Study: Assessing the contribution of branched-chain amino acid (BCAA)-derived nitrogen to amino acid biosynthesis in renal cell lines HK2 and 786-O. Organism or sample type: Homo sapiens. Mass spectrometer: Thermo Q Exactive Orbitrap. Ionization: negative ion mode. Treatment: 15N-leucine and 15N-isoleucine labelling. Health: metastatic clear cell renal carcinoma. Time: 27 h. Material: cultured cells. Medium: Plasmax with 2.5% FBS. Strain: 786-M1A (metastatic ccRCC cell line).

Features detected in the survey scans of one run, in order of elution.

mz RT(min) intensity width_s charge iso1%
85.029 1.05 2.6e5 13 - -
76.970 1.05 1.7e5 17 - -
224.762 1.05 6.5e4 79 - -
247.783 1.05 4.9e4 70 - -
212.834 1.07 2.3e5 78 - -
205.832 1.07 2.1e5 75 - -
234.921 1.07 6.4e4 74 - -
129.092 1.14 5.2e5 8 - -
84.009 1.16 3.3e5 8 - -
85.029 1.18 2.7e5 10 - -
214.832 1.18 2.2e5 81 - -
156.943 1.22 9.2e4 22 - -
94.993 1.22 5.7e4 15 - -
310.902 1.24 7.2e4 75 - -
129.092 1.27 5.5e5 8 - -
84.009 1.27 3.3e5 6 - -
249.781 1.27 7.9e4 72 - -
198.864 1.27 7.9e4 80 - -
258.782 1.29 4.9e4 74 - -
80.917 1.31 1.4e5 36 - -
273.127 1.31 1.3e5 8 - -
170.996 1.33 4.5e5 50 - -
78.919 1.33 1.2e5 32 - -
194.868 1.35 3.7e5 97 - -
196.866 1.35 3.3e5 97 - -
745.502 1.35 1.9e5 8 - -
465.304 1.35 1.4e5 8 1 48
647.247 1.35 1.1e5 5 - -
421.226 1.37 7.4e5 8 1 22
535.282 1.37 5.1e5 8 1 35
433.140 1.37 2.5e5 9 1 24
149.097 1.37 1.2e5 30 - -
489.277 1.37 1.1e5 9 1 31
397.225 1.37 1.0e5 8 - -
732.482 1.37 8.5e4 8 - -
325.184 1.39 7.3e5 8 1 19
747.517 1.39 6.3e5 10 - -
297.152 1.39 5.5e5 9 1 17
339.199 1.39 2.4e5 8 1 23
353.200 1.39 1.3e5 10 - -
388.252 1.39 4.8e4 9 - -
281.248 1.42 5.7e5 13 1 21
223.028 1.42 3.1e5 16 - -
720.497 1.42 2.7e5 12 1 38
509.287 1.42 1.7e5 10 1 22
738.507 1.42 1.5e5 12 1 45
166.040 1.42 1.4e5 9 - -
314.078 1.42 1.4e5 9 - -
240.058 1.42 1.3e5 17 - -
449.135 1.42 1.1e5 10 1 37
241.056 1.42 1.1e5 16 - -
728.523 1.42 1.1e5 12 1 40
235.121 1.42 8.6e4 22 - -
354.247 1.42 7.7e4 8 - -
736.491 1.42 6.4e4 6 - -
251.148 1.42 6.2e4 29 - -
327.232 1.42 5.5e4 9 - -
279.161 1.42 5.0e4 10 - -
389.138 1.42 4.9e4 12 - -
329.248 1.42 4.9e4 5 - -
313.078 1.44 6.7e5 10 - -
655.421 1.44 5.1e5 9 1 41
227.201 1.44 4.8e5 10 1 17
132.868 1.44 4.0e5 22 - -
714.508 1.44 3.7e5 13 1 45
740.524 1.44 2.6e5 12 1 50
699.496 1.44 2.3e5 13 - -
127.897 1.44 2.2e5 26 - -
700.528 1.44 2.2e5 12 1 38
726.544 1.44 1.6e5 13 1 42
241.217 1.44 1.6e5 9 - -
269.248 1.44 1.5e5 10 - -
379.155 1.44 1.4e5 12 - -
299.259 1.44 1.2e5 9 - -
312.076 1.44 1.1e5 8 - -
271.227 1.44 9.7e4 10 - -
149.009 1.44 9.2e4 12 - -
447.064 1.44 8.8e4 6 - -
301.202 1.44 8.6e4 9 - -
671.417 1.44 8.4e4 8 1 41
451.151 1.44 8.3e4 22 - -
337.054 1.44 8.0e4 10 - -
389.254 1.44 8.0e4 8 - -
698.512 1.44 8.0e4 12 - -
653.405 1.44 7.9e4 8 1 43
328.230 1.44 6.6e4 6 - -
407.149 1.44 6.4e4 8 - -
291.199 1.44 6.3e4 8 - -
687.411 1.44 5.7e4 8 - -
433.280 1.44 5.5e4 5 - -
166.044 1.44 5.1e4 25 - -
712.492 1.44 5.1e4 9 - -
295.227 1.44 5.0e4 5 - -
393.134 1.44 4.9e4 5 - -
686.478 1.44 4.9e4 12 - -
277.144 1.46 7.8e5 9 1 18
125.900 1.46 5.5e5 23 - -
209.085 1.46 5.5e5 8 1 8
716.523 1.46 3.5e5 13 1 44
277.180 1.46 3.2e5 9 1 20
269.131 1.46 2.8e5 6 1 20
402.134 1.46 1.7e5 10 1 31
599.358 1.46 1.7e5 12 1 48
257.175 1.46 1.6e5 9 - -
284.223 1.46 1.6e5 8 - -
420.145 1.46 1.6e5 13 1 35
373.045 1.46 1.4e5 10 1 25
363.160 1.46 1.4e5 9 - -
297.243 1.46 1.3e5 10 - -
305.175 1.46 1.1e5 22 - -
253.217 1.46 9.7e4 10 - -
345.228 1.46 9.7e4 9 - -
269.212 1.46 9.5e4 9 - -
285.207 1.46 9.5e4 9 - -
313.238 1.46 9.1e4 10 - -
315.075 1.46 8.2e4 10 - -
688.491 1.46 8.2e4 13 - -
329.233 1.46 7.5e4 13 - -
391.154 1.46 7.5e4 10 - -
697.480 1.46 7.4e4 17 1 62
241.087 1.46 6.6e4 9 - -
258.153 1.46 6.3e4 8 - -
291.079 1.46 6.2e4 8 - -
236.105 1.46 6.2e4 26 - -
643.434 1.46 5.1e4 14 - -
241.144 1.46 4.8e4 27 - -
365.139 1.48 5.8e5 10 1 26
199.170 1.48 5.0e5 13 1 14
349.144 1.48 3.9e5 10 1 26
357.149 1.48 2.5e5 9 1 27
309.171 1.48 2.0e5 14 1 20
244.137 1.48 1.8e5 9 - -
671.465 1.48 1.8e5 13 1 46
645.450 1.48 1.4e5 13 1 44
298.071 1.48 8.6e4 9 - -
373.143 1.48 7.1e4 18 - -
728.557 1.48 6.6e4 10 1 45
285.134 1.48 5.9e4 19 - -
245.139 1.48 5.8e4 17 - -
255.123 1.48 5.7e4 19 - -
195.139 1.48 5.6e4 10 - -
195.069 1.48 5.4e4 5 - -
269.139 1.50 6.2e5 10 1 15
673.480 1.50 2.3e5 13 1 45
295.133 1.50 1.5e5 9 - -
736.529 1.50 1.2e5 16 1 33
700.498 1.50 9.8e4 14 - -
730.538 1.50 7.3e4 10 - -
324.290 1.50 7.3e4 13 - -
325.165 1.50 6.6e4 10 - -
381.192 1.50 6.2e4 5 - -
558.319 1.50 6.2e4 7 - -
315.253 1.50 6.0e4 10 - -
621.304 1.50 5.8e4 8 - -
257.139 1.50 5.3e4 17 - -
418.129 1.50 4.8e4 10 - -
552.272 1.52 5.8e5 9 1 31
554.289 1.52 2.9e5 10 1 39
253.144 1.52 2.7e5 10 1 17
506.288 1.52 2.6e5 10 1 32
134.865 1.52 2.3e5 22 - -
429.079 1.52 2.0e5 13 1 23
372.160 1.52 1.5e5 12 - -
556.303 1.52 1.1e5 9 - -
136.863 1.52 1.1e5 18 - -
374.139 1.52 1.0e5 13 1 34
524.298 1.52 1.0e5 9 - -
223.798 1.52 8.3e4 35 - -
616.470 1.52 7.4e4 10 - -
221.800 1.52 6.6e4 31 - -
522.283 1.52 6.5e4 7 - -
261.134 1.52 6.3e4 9 - -
314.103 1.52 6.1e4 7 - -
710.425 1.52 5.5e4 9 - -
378.167 1.52 5.3e4 7 - -
281.118 1.52 5.2e4 5 - -
271.118 1.52 5.2e4 22 - -
423.238 1.52 5.0e4 5 - -
411.238 1.55 4.5e5 9 1 31
135.066 1.55 4.2e5 9 - -
431.219 1.55 3.3e5 10 1 28
427.233 1.55 2.5e5 9 1 29
597.304 1.55 1.9e5 10 1 26
528.308 1.55 1.8e5 10 1 26
359.165 1.55 1.7e5 13 1 27
362.172 1.55 1.7e5 9 - -
443.228 1.55 1.5e5 10 - -
735.529 1.55 1.5e5 12 - -
307.166 1.55 1.5e5 23 - -
262.144 1.55 1.5e5 27 - -
530.289 1.55 1.4e5 9 1 30
211.133 1.55 1.3e5 18 - -
526.258 1.55 1.3e5 10 - -
599.320 1.55 1.2e5 10 1 36
409.223 1.55 1.1e5 8 - -
425.218 1.55 9.7e4 10 - -
207.139 1.55 8.4e4 12 - -
530.324 1.55 7.9e4 13 - -
459.223 1.55 7.8e4 8 - -
300.087 1.55 7.7e4 16 - -
282.077 1.55 7.2e4 10 - -
209.154 1.55 6.6e4 9 - -
224.056 1.55 6.1e4 10 - -
328.155 1.55 5.7e4 22 - -
291.160 1.55 5.7e4 10 - -
381.203 1.55 5.7e4 23 - -
225.149 1.55 4.9e4 7 - -
526.293 1.57 5.1e5 10 1 34
502.294 1.57 2.5e5 9 1 29
249.032 1.57 1.9e5 8 - -
462.298 1.57 1.8e5 10 1 30
221.154 1.57 1.5e5 13 - -
299.026 1.57 1.0e5 14 - -
447.214 1.57 9.7e4 10 - -
235.133 1.57 8.5e4 13 - -
330.171 1.57 7.9e4 25 - -
633.375 1.57 7.5e4 12 - -
478.293 1.59 6.8e5 9 1 27
458.239 1.59 5.5e5 14 1 26
474.234 1.59 4.5e5 10 1 27
436.283 1.59 2.9e5 9 1 25
464.314 1.59 2.5e5 10 1 26
480.309 1.59 2.4e5 10 1 27
498.262 1.59 2.0e5 10 1 25
355.064 1.59 1.2e5 12 - -
568.361 1.59 9.1e4 10 - -
477.167 1.59 7.0e4 13 - -
151.076 1.59 5.3e4 23 - -
138.019 1.61 5.0e5 22 - -
582.341 1.61 3.5e5 10 1 30
143.915 1.61 2.1e5 25 - -
584.357 1.61 1.8e5 9 1 30
375.158 1.61 1.1e5 13 - -
329.161 1.61 1.1e5 12 - -
490.229 1.61 8.9e4 12 - -
167.037 1.61 8.8e4 19 - -
450.262 1.61 8.8e4 8 - -
476.277 1.61 7.1e4 9 - -
475.169 1.61 6.8e4 13 - -
360.258 1.61 5.0e4 8 - -
386.182 1.61 5.0e4 21 - -
556.325 1.63 3.8e5 9 1 30
402.176 1.63 2.7e5 9 1 17
242.176 1.63 1.8e5 8 - -
494.325 1.63 1.3e5 10 1 30
540.330 1.63 1.3e5 10 - -
526.314 1.63 1.1e5 9 - -
452.278 1.63 9.6e4 9 - -
275.113 1.63 7.8e4 7 - -
255.102 1.63 7.2e4 8 - -
381.134 1.63 6.8e4 18 - -
223.108 1.63 6.7e4 32 - -
512.298 1.63 5.4e4 5 - -
129.092 1.65 6.2e5 25 - -
248.973 1.65 6.0e5 7 - -
169.098 1.65 5.7e5 16 1 11
114.936 1.65 2.9e5 101 - -
285.126 1.65 1.7e5 7 - -
116.934 1.65 1.3e5 98 - -
93.019 1.65 1.1e5 9 - -
337.906 1.65 9.5e4 5 - -
554.309 1.65 8.1e4 6 - -
367.154 1.65 6.3e4 8 - -
551.346 1.65 5.4e4 6 - -
226.108 1.65 5.3e4 30 - -
188.075 1.68 3.7e5 6 - -
245.096 1.68 3.0e5 6 - -
171.102 1.68 2.0e5 9 - -
225.007 1.68 6.3e4 6 - -
355.176 1.68 5.4e4 5 - -
199.097 1.68 5.0e4 26 - -
387.166 1.70 2.6e5 6 - -
197.093 1.70 2.1e5 4 - -
76.970 1.70 1.7e5 35 - -
341.280 1.70 1.5e5 5 - -
238.108 1.70 1.4e5 26 - -
215.092 1.70 1.2e5 12 - -
403.161 1.70 1.1e5 5 - -
227.092 1.70 6.9e4 14 - -
100.040 1.70 6.0e4 14 - -
199.061 1.70 5.9e4 17 - -
154.063 1.70 5.2e4 4 - -
103.040 1.72 3.8e5 8 - -
227.128 1.72 2.0e5 26 - -
316.140 1.72 7.5e4 21 - -
211.097 1.72 7.3e4 16 - -
142.051 1.72 6.3e4 41 - -
310.129 1.72 5.9e4 14 - -
197.081 1.72 5.6e4 15 - -
366.165 1.76 2.4e5 5 - -
136.070 1.76 2.1e5 8 - -
181.070 1.76 1.9e5 6 - -
240.103 1.76 1.5e5 5 - -
240.124 1.76 9.6e4 8 - -
158.082 1.76 7.1e4 8 - -
245.102 1.76 5.4e4 17 - -
84.009 1.78 6.7e5 9 - -
268.059 1.78 6.1e5 10 - -
176.038 1.78 4.5e5 8 - -
125.900 1.78 3.9e5 9 - -
153.071 1.78 3.8e5 8 - -
283.007 1.78 3.4e5 5 - -
138.086 1.78 2.8e5 6 - -
203.049 1.78 2.8e5 6 - -
245.056 1.78 2.6e5 5 - -
244.118 1.78 2.2e5 9 - -
189.076 1.78 2.1e5 17 - -
147.030 1.78 2.0e5 15 - -
435.024 1.78 2.0e5 9 - -
188.092 1.78 1.9e5 18 - -
267.064 1.78 1.9e5 9 - -
170.082 1.78 1.8e5 21 - -
140.071 1.78 1.6e5 15 - -
122.967 1.78 1.6e5 57 - -
311.028 1.78 1.4e5 6 - -
94.993 1.78 1.4e5 4 - -
223.075 1.78 1.3e5 15 - -
136.863 1.78 1.1e5 8 - -
246.077 1.78 1.1e5 8 - -
351.020 1.78 1.0e5 6 - -
88.040 1.78 9.3e4 4 - -
272.015 1.78 8.9e4 6 - -
155.071 1.78 8.4e4 22 - -
201.076 1.78 8.4e4 40 - -
239.040 1.78 8.1e4 5 - -
356.041 1.78 7.8e4 6 - -
456.984 1.78 7.7e4 5 - -
118.918 1.78 6.1e4 8 - -
121.029 1.81 7.1e5 32 - -
96.969 1.81 4.6e5 15 - -
322.077 1.81 1.5e5 9 - -
242.103 1.81 1.2e5 18 - -
437.213 1.83 6.1e5 6 1 17
165.019 1.83 4.0e5 23 - -
300.027 1.83 1.7e5 8 - -
180.812 1.83 1.7e5 18 - -
298.029 1.83 1.7e5 9 - -
240.085 1.83 1.6e5 9 - -
171.847 1.83 1.4e5 145 - -
161.045 1.83 1.1e5 18 - -
318.028 1.83 9.9e4 6 - -
146.028 1.83 9.2e4 8 - -
187.061 1.83 7.9e4 19 - -
183.147 1.83 7.7e4 10 - -
120.045 1.83 7.6e4 45 - -
254.080 1.83 7.1e4 6 - -
173.082 1.83 5.0e4 9 - -
80.012 1.85 2.6e5 47 - -
392.068 1.85 2.2e5 8 - -
176.817 1.85 1.7e5 25 - -
146.082 1.85 1.5e5 9 - -
159.066 1.85 1.5e5 25 - -
303.080 1.85 1.0e5 9 - -
279.070 1.85 7.6e4 9 - -
137.035 1.85 7.5e4 14 - -
134.961 1.85 6.2e4 13 - -
196.903 1.85 6.2e4 16 - -
139.975 1.85 5.2e4 14 - -
220.766 1.85 5.0e4 11 - -
475.169 1.85 4.9e4 10 - -
105.936 1.87 7.7e5 43 - -
169.849 1.87 4.3e5 146 - -
164.035 1.87 3.4e5 15 - -
142.917 1.87 1.3e5 29 - -
224.762 1.87 1.1e5 20 - -
157.050 1.87 6.9e4 14 - -
310.902 1.87 6.0e4 19 - -
306.076 1.87 5.5e4 13 - -
258.920 1.87 5.2e4 9 - -
114.901 1.87 5.0e4 25 - -
125.900 1.89 3.1e5 6 - -
178.815 1.89 2.8e5 19 - -
117.928 1.89 1.3e5 16 - -
252.884 1.89 1.2e5 42 - -
198.954 1.89 1.2e5 22 - -
222.764 1.89 1.1e5 37 - -
262.907 1.89 9.6e4 19 - -
194.048 1.89 8.3e4 10 - -
249.781 1.89 5.9e4 23 - -
273.883 1.89 5.4e4 18 - -
146.045 1.89 5.0e4 19 - -
154.947 1.91 6.6e5 40 - -
174.954 1.91 2.2e5 38 - -
235.953 1.91 2.1e5 44 - -
80.917 1.91 2.0e5 32 - -
156.943 1.91 1.9e5 19 - -
78.919 1.91 1.7e5 18 - -
154.037 1.91 1.4e5 21 - -
128.035 1.91 1.4e5 29 - -
394.850 1.91 9.2e4 19 - -
91.040 1.91 7.8e4 14 - -
207.829 1.91 7.5e4 9 - -
155.947 1.91 7.5e4 14 - -
234.921 1.91 7.2e4 11 - -
192.911 1.91 6.9e4 13 - -
109.052 1.91 6.1e4 24 - -
174.962 1.91 5.6e4 19 - -
121.029 1.93 6.9e5 10 - -
232.924 1.93 5.7e5 43 - -
102.056 1.93 3.3e5 32 - -
